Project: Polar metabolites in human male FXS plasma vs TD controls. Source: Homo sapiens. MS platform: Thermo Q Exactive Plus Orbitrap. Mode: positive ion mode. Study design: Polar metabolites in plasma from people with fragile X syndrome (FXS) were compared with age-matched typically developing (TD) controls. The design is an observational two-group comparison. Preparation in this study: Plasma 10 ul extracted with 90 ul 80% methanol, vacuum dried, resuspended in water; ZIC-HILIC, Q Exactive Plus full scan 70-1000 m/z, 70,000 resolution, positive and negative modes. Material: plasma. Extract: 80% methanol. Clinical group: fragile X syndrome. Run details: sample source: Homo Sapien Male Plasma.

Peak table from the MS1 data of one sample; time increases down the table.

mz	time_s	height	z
118.083	818	4.8e4	-
317.934	818	4.4e4	-
159.076	819	6.0e4	-
758.568	819	5.5e4	-
136.097	819	3.7e4	-
107.061	821	5.6e4	-
120.066	821	4.2e4	-
114.078	821	3.5e4	-
180.138	821	3.4e4	-
124.052	822	4.6e4	-
172.133	822	4.4e4	-
156.138	825	5.1e4	-
225.144	825	4.9e4	-
153.066	826	6.4e4	-
211.107	826	4.1e4	-
175.144	828	6.7e4	-
89.060	828	5.7e4	-
118.090	828	5.3e4	-
388.341	828	5.3e4	-
91.095	828	4.2e4	-
119.086	831	9.7e4	-
231.181	831	5.0e4	-
204.087	831	4.7e4	-
966.441	832	7.2e4	-
218.984	832	5.5e4	-
89.073	832	5.2e4	-
199.108	834	4.9e4	-
188.091	834	4.7e4	-
170.081	834	4.5e4	-
197.008	834	4.1e4	-
126.103	835	2.7e5	-
120.081	836	4.6e4	-
112.112	836	4.1e4	-
105.106	838	5.2e4	-
203.006	839	6.1e4	-
826.817	839	5.4e4	-
155.154	841	6.0e4	-
142.105	842	5.4e4	-
222.112	842	5.3e4	-
239.160	842	4.7e4	-
